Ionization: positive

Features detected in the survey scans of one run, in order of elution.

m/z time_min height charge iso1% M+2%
561.802 14.27 2.5e1 - - -
377.243 14.27 2.4e1 - - -
894.852 14.27 1.6e1 - - -
291.102 14.27 1.5e1 - - -
317.202 14.27 4.8e1 - - -
513.362 14.27 3.1e1 - - -
167.107 14.27 2.7e1 - - -
616.787 14.27 1.6e1 - - -
139.993 14.28 6.9e1 - - -
245.223 14.28 5.3e1 - - -
597.360 14.28 5.0e1 - - -
140.997 14.28 3.6e1 - - -
561.293 14.28 3.4e1 - - -
338.267 14.28 3.0e1 - - -
831.230 14.28 1.5e1 - - -
573.358 14.29 7.4e1 - - -
383.243 14.29 7.1e1 - - -
566.364 14.29 2.2e1 - - -
651.382 14.29 1.4e1 - - -
383.233 14.30 7.6e1 - - -
893.397 14.30 5.3e1 - - -
565.372 14.30 5.1e1 - - -
365.228 14.30 2.8e1 - - -
299.191 14.30 2.0e1 - - -
552.513 14.30 1.9e1 - - -
894.852 14.30 1.6e1 - - -
642.405 14.30 1.5e1 - - -
409.253 14.31 1.8e1 - - -
989.451 14.31 1.7e1 - - -
142.990 14.31 1.7e1 - - -
347.224 14.31 1.5e1 - - -
139.990 14.32 7.4e1 - - -
233.147 14.32 2.4e1 - - -
154.974 14.33 1.7e1 - - -
917.454 14.33 2.3e1 - - -
654.360 14.33 1.9e1 - - -
1018.344 14.33 1.8e1 - - -
165.987 14.33 1.6e1 - - -
508.433 14.33 1.3e1 - - -
112.519 14.34 2.3e1 - - -
640.085 14.34 1.7e1 - - -
639.072 14.35 4.4e1 - - -
291.596 14.35 3.8e1 - - -
513.201 14.35 2.4e1 - - -
685.080 14.35 2.1e1 - - -
117.965 14.35 1.3e1 - - -
143.963 14.36 4.6e1 - - -
502.696 14.36 3.7e1 - - -
468.248 14.36 1.9e1 - - -
268.587 14.36 1.6e1 - - -
270.590 14.37 7.1e1 - - -
578.150 14.37 5.7e1 - - -
141.981 14.37 4.4e1 - - -
503.187 14.37 3.6e1 - - -
917.434 14.37 2.8e1 - - -
304.962 14.37 2.5e1 - - -
539.652 14.37 1.9e1 - - -
758.470 14.37 1.7e1 - - -
1022.385 14.38 6.7e1 - - -
1122.280 14.38 1.5e1 - - -
100.514 14.38 5.7e1 - - -
1019.358 14.38 4.7e1 - - -
141.002 14.38 3.2e1 - - -
223.987 14.38 2.7e1 - - -
552.511 14.38 1.6e1 - - -
1023.372 14.39 7.7e1 1 63 -
271.583 14.39 2.9e1 - - -
1505.596 14.39 2.2e1 - - -
780.768 14.39 1.7e1 - - -
502.195 14.40 7.0e1 - - -
1503.589 14.40 4.7e1 - - -
539.660 14.40 3.0e1 - - -
417.222 14.40 2.8e1 - - -
243.882 14.40 2.6e1 - - -
568.107 14.40 1.7e1 - - -
443.310 14.40 1.6e1 - - -
947.451 14.41 7.0e1 1 59 -
291.601 14.41 4.6e1 2 37 -
182.964 14.41 4.3e1 - - -
269.088 14.41 4.1e1 - - -
337.261 14.41 2.4e1 - - -
592.541 14.41 1.3e1 - - -
542.158 14.42 5.2e1 - - -
510.202 14.42 3.2e1 - - -
1018.383 14.42 3.1e1 - - -
599.382 14.42 2.5e1 - - -
781.249 14.42 2.5e1 - - -
810.248 14.42 1.4e1 - - -
779.770 14.42 1.3e1 - - -
502.689 14.43 3.5e1 - - -
1043.347 14.43 2.2e1 - - -
512.201 14.43 5.9e1 - - -
503.197 14.43 5.4e1 - - -
617.390 14.43 3.1e1 - - -
1505.578 14.43 3.1e1 - - -
580.174 14.43 2.7e1 - - -
601.372 14.43 1.9e1 - - -
701.401 14.43 1.4e1 - - -
764.417 14.44 4.9e1 - - -
271.594 14.44 3.0e1 - - -
223.989 14.44 3.0e1 - - -
1504.607 14.44 2.3e1 - - -
507.234 14.45 7.2e1 - - -
578.165 14.45 6.0e1 - - -
989.456 14.45 5.3e1 - - -
503.685 14.45 2.1e1 - - -
494.179 14.45 1.5e1 - - -
779.267 14.45 1.3e1 - - -
639.093 14.46 4.3e1 - - -
271.587 14.46 3.1e1 - - -
112.519 14.46 2.5e1 - - -
949.461 14.46 1.8e1 - - -
510.197 14.47 3.1e1 - - -
268.591 14.47 1.6e1 - - -
352.305 14.48 4.3e1 - - -
367.168 14.48 3.1e1 - - -
732.397 14.48 2.9e1 - - -
711.156 14.48 1.9e1 - - -
506.443 14.48 1.8e1 - - -
1079.285 14.48 1.6e1 - - -
433.218 14.49 4.1e1 - - -
141.987 14.49 3.7e1 - - -
492.429 14.49 1.9e1 - - -
534.449 14.49 1.7e1 - - -
302.963 14.49 5.1e1 - - -
182.966 14.49 4.2e1 - - -
503.700 14.49 1.4e1 - - -
686.070 14.49 1.4e1 - - -
527.203 14.50 3.4e1 - - -
497.296 14.50 2.7e1 - - -
140.996 14.51 3.8e1 - - -
101.076 14.51 2.6e1 - - -
780.265 14.51 1.3e1 - - -
484.250 14.52 3.1e1 - - -
480.426 14.52 1.8e1 - - -
561.375 14.53 3.1e1 - - -
1025.407 14.53 2.5e1 - - -
617.380 14.53 1.5e1 - - -
758.457 14.54 3.9e1 - - -
705.409 14.54 3.9e1 - - -
723.421 14.54 2.9e1 - - -
527.194 14.54 2.3e1 - - -
241.876 14.54 2.2e1 - - -
511.697 14.54 2.2e1 - - -
540.534 14.54 1.8e1 - - -
144.985 14.54 1.7e1 - - -
620.564 14.54 1.5e1 - - -
541.665 14.54 1.3e1 - - -
715.141 14.54 1.3e1 - - -
143.966 14.54 5.7e1 - - -
538.151 14.54 3.9e1 - - -
186.978 14.54 3.8e1 - - -
723.410 14.54 2.6e1 - - -
143.962 14.55 5.7e1 - - -
759.449 14.55 2.4e1 - - -
596.579 14.55 1.4e1 - - -
578.151 14.56 3.9e1 - - -
450.230 14.56 2.5e1 - - -
687.077 14.56 2.0e1 - - -
289.598 14.56 1.3e1 - - -
141.991 14.57 2.7e1 - - -
641.070 14.57 2.3e1 - - -
417.221 14.57 2.3e1 - - -
100.017 14.57 1.9e1 - - -
399.177 14.57 1.6e1 - - -
579.146 14.58 1.6e1 - - -
636.603 14.58 1.4e1 - - -
101.075 14.59 2.1e1 - - -
115.973 14.59 1.8e1 - - -
686.065 14.59 1.6e1 - - -
989.451 14.60 3.7e1 - - -
639.083 14.60 3.0e1 - - -
145.957 14.60 2.0e1 - - -
539.657 14.60 1.5e1 - - -
304.965 14.60 2.6e1 - - -
100.017 14.60 1.9e1 - - -
552.513 14.60 1.5e1 - - -
510.478 14.60 1.3e1 - - -
468.258 14.61 2.1e1 - - -
969.494 14.61 2.0e1 - - -
542.161 14.62 3.9e1 - - -
113.969 14.62 2.0e1 - - -
969.477 14.62 1.9e1 - - -
524.491 14.62 1.9e1 - - -
965.453 14.63 3.1e1 - - -
580.184 14.63 2.6e1 - - -
480.435 14.63 2.1e1 - - -
599.367 14.64 3.8e1 - - -
538.168 14.64 2.5e1 - - -
536.163 14.64 2.2e1 - - -
450.251 14.64 2.0e1 - - -
564.518 14.64 1.8e1 - - -
508.446 14.64 1.6e1 - - -
478.412 14.64 1.3e1 - - -
140.997 14.65 4.3e1 - - -
352.302 14.65 2.6e1 - - -
715.128 14.65 1.8e1 - - -
536.486 14.65 1.8e1 - - -
607.134 14.65 1.4e1 - - -
737.321 14.65 5.8e1 - - -
